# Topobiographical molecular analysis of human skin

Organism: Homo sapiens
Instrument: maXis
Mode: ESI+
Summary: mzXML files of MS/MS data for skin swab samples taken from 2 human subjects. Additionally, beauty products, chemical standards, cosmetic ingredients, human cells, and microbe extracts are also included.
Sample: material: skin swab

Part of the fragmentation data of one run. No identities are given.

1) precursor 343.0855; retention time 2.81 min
105.0317 / 123; 108.0185 / 37; 140.0443 / 68
163.0736 / 331; 164.0769 / 45; 171.0645 / 37
181.0481 / 999; 182.0509 / 125; 199.0576 / 110
325.0895 / 178

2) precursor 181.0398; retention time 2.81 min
97.9667 / 408; 108.0175 / 232; 123.0042 / 248
125.0581 / 400; 138.0289 / 240; 147.0491 / 312
150.0587 / 224; 153.0529 / 999; 154.0572 / 232
171.0633 / 328

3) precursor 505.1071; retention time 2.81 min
107.0477 / 250; 161.0719 / 268; 181.0462 / 999
182.0524 / 416; 199.0586 / 351; 247.0885 / 324
273.0271 / 268; 455.8578 / 305; 502.1215 / 583
503.1299 / 259

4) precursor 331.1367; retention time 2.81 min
105.0320 / 551; 106.0355 / 159; 149.0576 / 999
150.0605 / 318; 151.0720 / 314; 189.0900 / 208
255.1022 / 328; 285.1099 / 230; 287.1250 / 230
313.1395 / 152

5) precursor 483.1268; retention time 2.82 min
140.0455 / 64; 151.0366 / 76; 181.0480 / 999
182.0506 / 90; 199.0555 / 133; 231.0627 / 173
241.0675 / 80; 283.0784 / 69; 325.0922 / 125
343.0977 / 156

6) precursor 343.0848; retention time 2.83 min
105.0321 / 357; 109.0278 / 64; 127.0365 / 57
163.0742 / 853; 164.0769 / 113; 181.0473 / 999
182.0521 / 114; 199.0569 / 132; 325.0877 / 225
341.1892 / 72

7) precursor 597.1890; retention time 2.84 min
181.0477 / 411; 187.0715 / 266; 233.0780 / 259
249.1112 / 999; 263.0906 / 280; 267.1196 / 259
337.1007 / 308; 417.1538 / 276; 421.1825 / 283
435.1617 / 503

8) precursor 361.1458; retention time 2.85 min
105.0322 / 483; 145.0610 / 83; 151.0741 / 83
163.0738 / 999; 164.0753 / 121; 169.0639 / 91
181.0817 / 140; 189.0845 / 155; 253.0823 / 93
285.1067 / 97

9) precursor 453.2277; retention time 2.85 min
99.0252 / 94; 103.0194 / 203; 121.0314 / 102
145.0669 / 510; 147.0458 / 999; 148.0475 / 147
189.0930 / 199; 191.0709 / 313; 235.0978 / 162
395.8861 / 72

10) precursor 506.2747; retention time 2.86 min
103.0197 / 200; 145.0657 / 112; 147.0447 / 773
189.0937 / 102; 191.0718 / 297; 235.0960 / 140
411.2013 / 100; 453.2483 / 999; 454.2516 / 254
455.2457 / 108

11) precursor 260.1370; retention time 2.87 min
106.0360 / 643; 119.0840 / 406; 160.0582 / 999
189.1310 / 440; 204.0674 / 423; 209.1513 / 745
217.9658 / 440; 227.0882 / 423; 227.1643 / 965
231.0783 / 423

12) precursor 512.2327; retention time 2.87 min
127.0372 / 135; 153.0587 / 109; 181.0479 / 999
182.0527 / 101; 183.1017 / 94; 199.0588 / 225
267.1509 / 120; 343.0995 / 184; 344.0986 / 116
493.2326 / 143

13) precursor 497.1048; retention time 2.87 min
110.0357 / 61; 140.0450 / 45; 153.0524 / 57
155.0714 / 39; 181.0481 / 999; 182.0513 / 97
199.0584 / 127; 325.0886 / 144; 343.0987 / 253
344.1045 / 83

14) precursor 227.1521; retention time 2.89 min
109.0998 / 559; 121.1004 / 159; 123.0791 / 224
127.1112 / 347; 133.1001 / 186; 149.1288 / 212
151.1098 / 478; 169.1195 / 180; 173.1298 / 184
209.1502 / 999

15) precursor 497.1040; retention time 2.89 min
151.0361 / 108; 181.0468 / 999; 182.0511 / 183
199.0560 / 186; 267.1555 / 129; 325.0874 / 173
337.1013 / 579; 338.1078 / 119; 339.1055 / 163
343.1018 / 234

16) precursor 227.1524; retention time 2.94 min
109.0992 / 572; 123.0784 / 400; 125.0949 / 298
127.1104 / 740; 133.0991 / 220; 151.1100 / 345
169.1195 / 227; 173.1301 / 235; 191.1398 / 252
209.1506 / 999

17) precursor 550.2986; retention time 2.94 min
103.0187 / 280; 147.0466 / 360; 189.0893 / 138
191.0712 / 224; 235.0973 / 256; 285.1282 / 123
455.2259 / 144; 497.2762 / 999; 498.2804 / 279
499.2738 / 127

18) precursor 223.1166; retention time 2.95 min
137.1279 / 165; 151.0705 / 172; 160.0746 / 178
163.1288 / 999; 180.0930 / 159; 207.1387 / 197
209.0969 / 172; 212.1031 / 185; 214.1226 / 286
219.0855 / 254

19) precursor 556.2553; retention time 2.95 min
181.0479 / 999; 183.0496 / 203; 213.1082 / 203
219.0444 / 148; 310.1709 / 163; 313.1660 / 158
325.0933 / 163; 343.0977 / 411; 397.1032 / 163
425.0882 / 158

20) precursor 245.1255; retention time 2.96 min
97.0980 / 136; 107.0840 / 148; 125.0936 / 724
141.0889 / 221; 153.0886 / 202; 171.0991 / 999
189.1097 / 821; 219.0891 / 219; 227.1257 / 636
228.1336 / 139

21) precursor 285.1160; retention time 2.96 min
96.9724 / 641; 100.0785 / 641; 118.0935 / 691
127.0707 / 641; 128.0632 / 691; 137.0929 / 999
173.1050 / 769; 229.2172 / 743; 247.0809 / 923
279.1234 / 691

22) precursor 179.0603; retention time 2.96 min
105.0693 / 204; 107.0685 / 535; 118.0404 / 201
119.0474 / 234; 133.0668 / 157; 136.0493 / 163
147.0414 / 999; 161.0574 / 396; 163.1306 / 966
164.1331 / 198

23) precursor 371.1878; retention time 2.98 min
105.0694 / 111; 107.0847 / 99; 133.0996 / 915
135.0788 / 123; 137.0934 / 568; 191.1404 / 999
192.1436 / 130; 209.1529 / 373; 286.1439 / 101
369.2217 / 214

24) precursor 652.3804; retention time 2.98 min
123.0466 / 64; 179.9995 / 69; 189.0927 / 72
337.1026 / 999; 338.1050 / 123; 365.1331 / 115
365.1606 / 67; 379.1594 / 64; 407.1320 / 69
549.7776 / 67

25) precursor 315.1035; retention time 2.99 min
105.0321 / 580; 135.0428 / 99; 149.0582 / 999
150.0604 / 317; 151.0357 / 72; 177.0878 / 116
217.1242 / 72; 238.0417 / 72; 271.1004 / 74
277.1160 / 77

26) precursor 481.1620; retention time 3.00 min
137.0584 / 999; 193.0639 / 200; 194.0712 / 146
222.0647 / 166; 265.0843 / 163; 285.1074 / 446
297.1082 / 276; 309.1089 / 140; 421.1618 / 370
433.1650 / 183

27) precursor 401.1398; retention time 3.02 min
167.0668 / 408; 181.0815 / 236; 217.0842 / 610
247.0941 / 330; 330.1063 / 335; 331.1150 / 357
351.1214 / 613; 371.1455 / 284; 383.1468 / 999
384.1537 / 272

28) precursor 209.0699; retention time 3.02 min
103.0492 / 137; 105.0327 / 154; 121.0635 / 205
145.0260 / 288; 147.0377 / 154; 149.0591 / 205
177.0536 / 999; 178.0522 / 148; 181.0816 / 188
191.0668 / 429

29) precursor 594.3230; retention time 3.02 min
103.0209 / 224; 173.0558 / 304; 180.0867 / 203
190.0614 / 215; 205.0845 / 440; 235.0930 / 725
265.1054 / 999; 401.1553 / 732; 541.3015 / 421
542.3065 / 277

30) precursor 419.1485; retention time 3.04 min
156.0546 / 262; 167.0645 / 262; 173.0572 / 476
205.0843 / 999; 217.0824 / 761; 235.0947 / 662
265.1022 / 357; 330.1073 / 489; 383.1513 / 370
401.1583 / 581

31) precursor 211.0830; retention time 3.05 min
106.0369 / 458; 117.0661 / 388; 133.1000 / 375
144.0390 / 360; 149.0589 / 999; 177.0497 / 416
179.0663 / 333; 181.0842 / 360; 193.1550 / 500
209.0736 / 333

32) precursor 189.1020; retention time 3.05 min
97.1007 / 151; 107.0842 / 299; 125.0945 / 999
126.0971 / 115; 133.1013 / 64; 135.0802 / 126
143.1031 / 132; 153.0866 / 85; 171.0999 / 348
172.1048 / 44

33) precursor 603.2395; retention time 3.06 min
181.0479 / 37; 209.0466 / 198; 227.0578 / 374
245.0669 / 289; 246.0688 / 101; 263.0777 / 155
415.1612 / 999; 416.1650 / 182; 417.1674 / 51
433.1738 / 47

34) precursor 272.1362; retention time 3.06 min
116.9877 / 200; 119.0468 / 296; 161.0064 / 200
172.0586 / 422; 173.0654 / 999; 174.0753 / 178
204.0490 / 178; 211.0926 / 333; 242.0926 / 170
257.2421 / 266

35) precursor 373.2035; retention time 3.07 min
105.0694 / 70; 107.0829 / 69; 109.0995 / 156
119.0838 / 162; 133.0987 / 80; 135.1141 / 373
175.1457 / 226; 193.1557 / 438; 211.1668 / 999
212.1715 / 182

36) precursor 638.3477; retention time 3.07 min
103.0187 / 276; 147.0457 / 354; 191.0714 / 121
235.0961 / 116; 279.1210 / 149; 323.1475 / 186
337.1032 / 114; 585.3282 / 999; 586.3325 / 222
587.3297 / 143

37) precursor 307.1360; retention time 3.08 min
111.0462 / 431; 165.0918 / 413; 201.1075 / 810
220.0844 / 465; 221.0676 / 551; 237.0950 / 413
241.0908 / 465; 289.1333 / 448; 305.1289 / 999
305.1920 / 517

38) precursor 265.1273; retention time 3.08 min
115.0540 / 560; 117.0696 / 248; 145.0654 / 237
156.0476 / 254; 173.0574 / 670; 190.0614 / 999
203.0681 / 352; 205.0847 / 751; 209.1147 / 352
217.0844 / 462

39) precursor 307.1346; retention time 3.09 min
149.0934 / 396; 155.0657 / 428; 197.0820 / 381
210.0840 / 460; 231.1721 / 396; 247.0898 / 349
265.0104 / 428; 270.1815 / 365; 289.1380 / 555
305.1346 / 999

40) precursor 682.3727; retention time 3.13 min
147.0450 / 236; 191.0748 / 133; 235.0969 / 136
337.1024 / 999; 338.1070 / 211; 365.1331 / 855
366.1377 / 392; 367.1694 / 148; 629.3544 / 362
630.3564 / 187

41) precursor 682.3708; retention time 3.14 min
147.0448 / 168; 235.0938 / 127; 337.1027 / 401
338.1024 / 227; 341.1925 / 115; 365.1339 / 999
366.1339 / 450; 629.3558 / 248; 630.3529 / 178
631.3588 / 102

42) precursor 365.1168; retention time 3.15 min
94.0541 / 403; 133.1045 / 451; 149.1006 / 451
180.9932 / 387; 209.1196 / 435; 243.0970 / 822
248.1392 / 999; 289.1333 / 403; 327.0896 / 451
345.1400 / 516

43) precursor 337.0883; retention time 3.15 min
144.0723 / 296; 186.0756 / 382; 216.0913 / 345
231.1206 / 308; 260.1040 / 333; 269.0943 / 382
283.1504 / 382; 316.1141 / 345; 319.1934 / 320
335.1794 / 999

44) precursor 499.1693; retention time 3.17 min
151.0417 / 329; 173.0501 / 288; 181.0481 / 680
234.0434 / 278; 305.0807 / 278; 337.0991 / 999
338.1041 / 566; 415.1447 / 299; 496.1816 / 587
496.6919 / 391

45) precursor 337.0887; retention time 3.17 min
105.0698 / 136; 185.1258 / 141; 208.1403 / 126
237.0490 / 136; 244.0857 / 136; 257.1496 / 146
267.0880 / 222; 301.1743 / 141; 335.1406 / 136
335.1818 / 999

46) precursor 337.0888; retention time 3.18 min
125.0928 / 106; 179.1123 / 106; 196.1395 / 110
203.1396 / 106; 255.1290 / 102; 257.0762 / 118
267.0531 / 114; 269.0908 / 106; 334.7733 / 106
335.1826 / 999

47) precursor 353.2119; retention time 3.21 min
124.0698 / 333; 145.0979 / 333; 147.0394 / 308
163.0613 / 296; 171.0967 / 284; 215.0638 / 370
264.1113 / 382; 321.1713 / 296; 351.1746 / 999
351.2054 / 888

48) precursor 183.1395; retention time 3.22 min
95.0497 / 46; 97.9664 / 48; 108.0271 / 48
110.0353 / 102; 138.0281 / 70; 153.0551 / 102
156.1370 / 999; 157.1384 / 184; 168.1295 / 50
181.0484 / 330

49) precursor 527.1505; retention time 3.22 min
125.0564 / 49; 153.0523 / 104; 181.0476 / 999
182.0515 / 160; 185.0797 / 139; 186.0821 / 35
199.0578 / 77; 325.0884 / 70; 343.1003 / 185
344.1036 / 50

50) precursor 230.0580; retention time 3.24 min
105.0322 / 303; 106.0349 / 91; 149.0579 / 999
150.0607 / 245; 197.0086 / 57; 210.1559 / 45
211.0945 / 477; 212.1002 / 139; 213.1020 / 48
215.0211 / 66

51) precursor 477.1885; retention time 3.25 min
199.0727 / 124; 211.0755 / 146; 219.0788 / 103
223.0737 / 136; 233.0956 / 116; 237.0894 / 178
279.1360 / 802; 280.1382 / 196; 297.1470 / 999
298.1499 / 324

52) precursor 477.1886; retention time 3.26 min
197.0583 / 92; 199.0741 / 93; 211.0735 / 190
219.0779 / 115; 223.0710 / 153; 237.0874 / 164
279.1354 / 749; 280.1380 / 216; 297.1458 / 999
298.1488 / 327

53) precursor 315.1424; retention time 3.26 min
105.0325 / 227; 149.0576 / 999; 150.0621 / 117
151.0367 / 96; 177.0891 / 98; 211.0730 / 87
279.1365 / 234; 297.1452 / 93; 297.2005 / 96
313.1632 / 108

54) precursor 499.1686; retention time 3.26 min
151.0380 / 999; 152.0398 / 225; 153.0513 / 254
169.0473 / 347; 185.0785 / 315; 291.1533 / 135
295.0811 / 283; 313.0874 / 543; 314.0932 / 202
337.1042 / 228

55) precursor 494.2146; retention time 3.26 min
151.0368 / 999; 169.0488 / 121; 181.0475 / 88
185.0795 / 347; 237.0882 / 138; 279.1335 / 118
295.0778 / 166; 297.1465 / 278; 298.1445 / 118
313.0891 / 336

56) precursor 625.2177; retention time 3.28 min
181.0479 / 999; 182.0511 / 201; 199.0602 / 90
201.1232 / 80; 247.1384 / 95; 265.1401 / 343
301.0912 / 114; 322.1661 / 90; 343.1010 / 329
623.3024 / 85

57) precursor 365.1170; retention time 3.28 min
100.9895 / 482; 145.0955 / 607; 163.0761 / 624
178.0602 / 553; 195.0944 / 945; 243.0943 / 999
279.0901 / 464; 325.1563 / 482; 345.1878 / 482
363.1734 / 660

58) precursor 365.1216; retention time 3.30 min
119.0134 / 309; 195.0978 / 999; 201.0932 / 309
233.1135 / 309; 243.0982 / 416; 251.1204 / 999
265.0749 / 309; 309.1591 / 511; 337.1055 / 321
363.1662 / 321

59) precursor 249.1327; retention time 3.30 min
107.0826 / 617; 117.9940 / 531; 131.0854 / 553
138.9919 / 553; 152.0574 / 468; 163.1171 / 553
165.1318 / 574; 169.0535 / 510; 211.0627 / 957
247.0775 / 999

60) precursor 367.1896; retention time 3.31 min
125.0928 / 26; 184.1308 / 25; 242.1297 / 25
249.1490 / 25; 251.1231 / 101; 252.1306 / 30
265.1430 / 26; 309.1632 / 96; 365.1336 / 999
365.1902 / 59

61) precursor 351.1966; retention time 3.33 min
111.0399 / 553; 135.0751 / 553; 179.1048 / 574
223.0704 / 595; 255.0910 / 510; 263.0848 / 553
295.0659 / 531; 333.1982 / 595; 349.1636 / 999
349.1957 / 956

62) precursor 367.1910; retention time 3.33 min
123.0775 / 29; 190.0754 / 25; 234.1225 / 30
251.1225 / 141; 282.0207 / 27; 291.1547 / 30
309.1612 / 47; 347.1834 / 26; 365.1338 / 999
365.1882 / 107

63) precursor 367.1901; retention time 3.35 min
157.0202 / 23; 222.1123 / 38; 225.0643 / 25
243.0949 / 36; 251.1186 / 92; 309.1659 / 48
345.1510 / 26; 349.2078 / 30; 365.1336 / 999
365.1917 / 114

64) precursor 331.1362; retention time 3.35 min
105.0310 / 242; 106.0373 / 113; 149.0574 / 999
150.0617 / 117; 151.0735 / 79; 213.1074 / 100
253.0659 / 68; 277.1009 / 64; 277.1774 / 162
285.1094 / 83

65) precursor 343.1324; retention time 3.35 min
105.0323 / 290; 106.0380 / 54; 107.0847 / 45
108.9921 / 47; 125.0928 / 48; 163.0732 / 999
164.0731 / 109; 293.2076 / 66; 295.1172 / 70
341.2656 / 72

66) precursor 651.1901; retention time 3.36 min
210.0809 / 76; 335.1820 / 85; 337.1041 / 999
338.1092 / 223; 491.1614 / 72; 549.2650 / 53
556.8347 / 53; 633.3778 / 108; 642.3832 / 57
644.3596 / 89

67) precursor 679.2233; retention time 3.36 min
197.0827 / 78; 331.1167 / 56; 335.1825 / 98
337.1017 / 803; 338.1054 / 160; 365.1339 / 999
366.1363 / 271; 367.2053 / 60; 634.5091 / 56
677.3655 / 62

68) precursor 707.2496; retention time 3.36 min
244.0795 / 96; 337.1106 / 140; 344.2061 / 96
365.1313 / 999; 366.1367 / 298; 367.2101 / 127
377.1837 / 113; 399.7325 / 116; 645.6404 / 89
705.2278 / 110

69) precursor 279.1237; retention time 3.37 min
107.0452 / 406; 115.0551 / 375; 116.0606 / 286
117.0650 / 260; 155.0681 / 281; 211.0730 / 666
225.0870 / 676; 232.1674 / 286; 233.0590 / 218
237.0891 / 999

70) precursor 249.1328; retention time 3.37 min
117.0307 / 619; 117.0909 / 738; 176.0629 / 619
179.1230 / 619; 191.0573 / 999; 200.0880 / 714
201.0848 / 547; 230.0438 / 809; 231.0923 / 975
247.0928 / 714

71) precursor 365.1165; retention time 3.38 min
106.0360 / 357; 193.0804 / 316; 243.0916 / 489
251.1203 / 999; 261.1920 / 296; 291.1584 / 367
309.1642 / 397; 345.2053 / 377; 363.1815 / 367
363.2133 / 306

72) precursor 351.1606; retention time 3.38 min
141.0198 / 274; 173.0453 / 377; 191.0553 / 355
197.1097 / 215; 209.0674 / 296; 235.0930 / 614
289.1281 / 348; 307.1400 / 999; 308.1460 / 274
349.1928 / 437

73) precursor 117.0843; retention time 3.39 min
89.0578 / 999; 90.0612 / 470; 99.0806 / 431
101.0754 / 490; 115.0728 / 353

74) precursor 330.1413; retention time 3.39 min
105.0316 / 316; 137.0619 / 95; 149.0577 / 999
150.0600 / 100; 167.1427 / 129; 191.0579 / 95
209.0667 / 126; 295.1846 / 287; 305.0977 / 92
307.1437 / 229

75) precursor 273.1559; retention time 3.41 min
105.0318 / 274; 111.0425 / 656; 129.0519 / 549
149.0596 / 617; 183.1025 / 419; 201.1089 / 999
202.1102 / 335; 209.0649 / 335; 237.1461 / 305
257.2420 / 290

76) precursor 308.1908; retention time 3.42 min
101.0570 / 48; 111.0415 / 87; 129.0521 / 165
183.0990 / 61; 201.1106 / 999; 202.1133 / 161
229.0882 / 35; 273.1671 / 458; 274.1688 / 45
291.1799 / 49

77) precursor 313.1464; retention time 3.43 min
105.0317 / 84; 149.0573 / 999; 153.0913 / 70
177.0897 / 157; 226.1056 / 70; 229.0858 / 66
239.0858 / 70; 256.0985 / 68; 275.1975 / 70
293.2061 / 95

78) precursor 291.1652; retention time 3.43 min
101.0578 / 153; 111.0413 / 371; 129.0511 / 185
130.0553 / 140; 183.1015 / 319; 184.1037 / 140
201.1105 / 999; 202.1155 / 208; 223.0910 / 130
273.1661 / 283

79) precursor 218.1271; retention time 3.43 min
101.0581 / 39; 111.0433 / 175; 129.0521 / 299
145.0260 / 31; 147.0636 / 45; 181.1189 / 33
183.0995 / 129; 201.1100 / 999; 202.1136 / 178
203.1181 / 54

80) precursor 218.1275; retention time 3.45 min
93.0694 / 52; 97.0644 / 52; 105.0295 / 126
111.0406 / 160; 112.0477 / 59; 117.0543 / 57
129.0515 / 344; 183.0977 / 204; 201.1102 / 999
202.1115 / 107

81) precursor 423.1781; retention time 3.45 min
195.0329 / 52; 202.0982 / 66; 223.0914 / 999
224.0949 / 150; 225.1099 / 54; 249.1420 / 58
313.1375 / 54; 334.1007 / 58; 364.0861 / 50
421.2503 / 50

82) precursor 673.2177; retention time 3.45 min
137.0610 / 148; 151.0382 / 612; 169.0479 / 182
181.0479 / 999; 182.0530 / 222; 199.0596 / 124
295.0837 / 156; 313.0893 / 411; 331.1515 / 205
343.1016 / 235

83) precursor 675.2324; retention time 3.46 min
137.0570 / 104; 151.0372 / 999; 169.0477 / 156
181.0466 / 78; 313.0900 / 407; 314.0913 / 121
327.1576 / 129; 337.1015 / 135; 338.1041 / 60
365.1340 / 212

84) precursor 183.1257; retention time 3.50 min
109.1001 / 376; 121.0632 / 507; 121.0982 / 463
123.0767 / 521; 156.1343 / 521; 159.9938 / 420
165.0871 / 420; 166.0939 / 405; 181.0483 / 999
181.0807 / 463

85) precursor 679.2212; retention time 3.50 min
335.1795 / 123; 337.1023 / 791; 338.1021 / 165
365.1341 / 999; 366.1352 / 248; 367.2061 / 74
370.1929 / 80; 409.9652 / 67; 494.9551 / 65
522.1360 / 65

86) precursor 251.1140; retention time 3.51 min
91.0551 / 45; 155.0384 / 48; 181.0949 / 43
201.0918 / 71; 205.1538 / 59; 220.0857 / 45
247.0797 / 67; 248.0872 / 54; 249.0715 / 69
249.1429 / 999

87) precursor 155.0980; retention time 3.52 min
91.0532 / 117; 93.0686 / 127; 95.0832 / 530
99.0747 / 127; 109.0991 / 999; 119.0847 / 138
127.1094 / 148; 137.0960 / 469; 151.0051 / 143
153.1269 / 140

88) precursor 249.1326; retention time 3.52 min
113.0940 / 428; 113.9604 / 392; 131.0868 / 482
141.0906 / 446; 176.1500 / 464; 189.0954 / 392
197.0093 / 392; 211.0665 / 999; 219.0826 / 482
232.1100 / 410

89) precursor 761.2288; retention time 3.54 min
140.0428 / 106; 153.0532 / 143; 181.0483 / 999
182.0483 / 122; 199.0560 / 172; 265.1087 / 193
343.0987 / 442; 344.1031 / 127; 401.1566 / 154
402.1623 / 100

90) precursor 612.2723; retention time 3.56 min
107.0466 / 383; 133.0466 / 290; 189.1223 / 228
283.1664 / 999; 284.1671 / 174; 295.1009 / 182
301.1848 / 190; 307.1651 / 593; 308.1667 / 221
325.1742 / 170

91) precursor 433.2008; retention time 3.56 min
107.0471 / 457; 131.0483 / 398; 141.0693 / 175
173.0943 / 222; 187.1103 / 182; 233.0752 / 307
307.1682 / 999; 308.1684 / 301; 349.1781 / 366
361.1759 / 316

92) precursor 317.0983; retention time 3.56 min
105.0311 / 113; 107.0512 / 83; 116.0027 / 55
118.1129 / 50; 123.0819 / 46; 149.0577 / 999
150.0623 / 144; 177.0873 / 100; 281.1322 / 46
315.1838 / 52

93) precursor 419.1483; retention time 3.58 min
115.0523 / 215; 145.0636 / 205; 156.0562 / 190
167.0681 / 307; 173.0573 / 272; 205.0842 / 999
217.0842 / 466; 235.0944 / 389; 265.1036 / 344
401.1570 / 307

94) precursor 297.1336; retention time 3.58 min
107.0497 / 343; 128.0588 / 249; 133.0633 / 403
137.0593 / 363; 147.0788 / 254; 211.0744 / 517
225.0891 / 731; 279.1332 / 999; 280.1357 / 472
281.1473 / 293

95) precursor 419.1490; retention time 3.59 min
145.0637 / 409; 205.0837 / 999; 217.0845 / 803
235.0931 / 562; 247.0933 / 284; 265.1049 / 416
330.1060 / 291; 383.1459 / 295; 401.2104 / 284
417.1833 / 316

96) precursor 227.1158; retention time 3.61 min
95.0834 / 135; 119.0872 / 175; 121.0985 / 129
135.1150 / 341; 145.1016 / 366; 163.1101 / 999
164.1133 / 169; 165.1274 / 138; 181.1209 / 498
209.1148 / 735

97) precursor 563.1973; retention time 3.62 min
167.0654 / 141; 207.0833 / 137; 249.1045 / 433
250.1128 / 155; 337.1013 / 999; 338.1030 / 252
365.1261 / 126; 441.7148 / 107; 444.2297 / 100
507.5085 / 107

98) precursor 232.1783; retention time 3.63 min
105.0325 / 67; 106.0849 / 999; 107.0869 / 70
127.1102 / 70; 171.1367 / 286; 172.1383 / 111
193.1191 / 62; 197.0085 / 54; 214.1814 / 109
216.0581 / 55

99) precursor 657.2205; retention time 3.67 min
107.0470 / 115; 181.0468 / 999; 182.0527 / 136
283.0754 / 127; 315.1570 / 118; 321.1505 / 109
327.1205 / 121; 339.1589 / 103; 343.0998 / 362
655.3868 / 100

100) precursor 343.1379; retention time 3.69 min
105.0315 / 460; 129.0551 / 57; 135.0797 / 53
163.0738 / 999; 163.1108 / 82; 164.0781 / 133
247.1736 / 57; 311.1250 / 63; 311.2190 / 72
341.2639 / 68

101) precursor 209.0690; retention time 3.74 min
105.0321 / 356; 107.0827 / 127; 121.0616 / 211
123.0771 / 116; 149.0572 / 999; 149.1015 / 174
153.0887 / 222; 163.1121 / 134; 167.8434 / 102
207.0976 / 105

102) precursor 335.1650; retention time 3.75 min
106.0347 / 481; 149.0592 / 999; 150.0619 / 536
151.1077 / 500; 189.1610 / 444; 199.0938 / 536
227.0402 / 518; 237.1090 / 833; 318.2031 / 462
333.1707 / 462

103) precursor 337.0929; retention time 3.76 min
125.0417 / 83; 177.0536 / 76; 208.1375 / 83
217.1535 / 76; 222.1152 / 80; 267.0890 / 76
270.0899 / 86; 291.1855 / 90; 335.1825 / 999
335.2185 / 196

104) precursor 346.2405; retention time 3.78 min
105.0311 / 228; 149.0952 / 206; 163.0741 / 274
164.0792 / 249; 211.1680 / 807; 275.1990 / 327
293.2073 / 629; 294.2076 / 277; 311.2185 / 999
312.2223 / 466

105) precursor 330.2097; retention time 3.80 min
105.0304 / 200; 125.0595 / 111; 149.0579 / 999
209.1162 / 256; 210.1179 / 154; 211.1312 / 97
277.1769 / 106; 283.1436 / 75; 295.1869 / 724
296.1950 / 183

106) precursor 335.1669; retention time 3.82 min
105.0320 / 386; 139.1068 / 237; 149.0578 / 999
150.0611 / 728; 151.0611 / 368; 281.1532 / 324
315.1321 / 237; 323.0815 / 245; 333.1598 / 500
333.2007 / 438

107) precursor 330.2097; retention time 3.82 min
105.0334 / 314; 125.0572 / 113; 149.0579 / 999
150.0600 / 134; 163.0410 / 91; 209.1160 / 91
239.1319 / 94; 291.1617 / 91; 295.1825 / 125
310.1508 / 79

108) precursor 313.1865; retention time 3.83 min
105.0331 / 354; 125.0950 / 115; 149.0575 / 999
209.1169 / 111; 223.0792 / 175; 275.2023 / 162
277.1803 / 159; 291.0498 / 105; 293.2089 / 122
295.1869 / 111

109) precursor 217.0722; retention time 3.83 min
95.0827 / 315; 145.0070 / 329; 154.0498 / 434
154.1312 / 355; 178.9928 / 342; 191.1405 / 329
199.1376 / 368; 201.1075 / 999; 202.0823 / 355
215.1211 / 500

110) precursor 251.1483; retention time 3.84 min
102.9248 / 260; 105.0328 / 506; 107.0827 / 298
153.0865 / 298; 177.0245 / 272; 193.1219 / 298
196.0561 / 260; 231.1146 / 714; 233.1480 / 986
249.1473 / 999

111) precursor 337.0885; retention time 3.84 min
105.0320 / 361; 229.0398 / 243; 265.0384 / 285
267.0298 / 428; 271.0285 / 269; 277.1695 / 327
279.0537 / 336; 295.0191 / 319; 335.1801 / 999
335.2147 / 587

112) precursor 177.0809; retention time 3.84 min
105.0319 / 999; 105.0678 / 102; 106.0362 / 99
107.0827 / 63; 123.0398 / 170; 129.0200 / 110
135.1237 / 65; 147.0312 / 117; 165.0398 / 91
175.1450 / 136

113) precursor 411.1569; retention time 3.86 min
105.0349 / 46; 160.9885 / 34; 217.0815 / 999
218.0844 / 101; 223.0788 / 115; 269.0364 / 47
305.0584 / 33; 311.1218 / 50; 359.1009 / 30
411.1571 / 131

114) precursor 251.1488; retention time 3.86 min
165.0553 / 250; 199.0686 / 231; 211.0158 / 268
212.0539 / 204; 231.1086 / 213; 237.0736 / 259
245.0715 / 231; 248.1876 / 204; 249.0622 / 222
249.1474 / 999

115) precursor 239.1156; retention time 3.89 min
105.0319 / 493; 106.0346 / 44; 163.0737 / 999
164.0760 / 109

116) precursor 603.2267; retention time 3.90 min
156.0625 / 60; 191.0718 / 50; 261.1079 / 146
363.1613 / 52; 365.1341 / 999; 366.1369 / 298
367.1536 / 52; 429.1695 / 54; 584.1956 / 65
601.0401 / 52

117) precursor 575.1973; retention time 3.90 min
145.1051 / 44; 190.0755 / 51; 261.1103 / 260
262.1117 / 76; 335.2088 / 60; 337.1027 / 999
338.1055 / 139; 366.1382 / 51; 445.1438 / 43
517.3226 / 52

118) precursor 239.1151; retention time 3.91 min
105.0313 / 588; 106.0341 / 73; 107.0724 / 53
117.0028 / 50; 163.0436 / 52; 163.0732 / 999
164.0775 / 155; 165.0799 / 48; 219.1151 / 84
237.1470 / 69
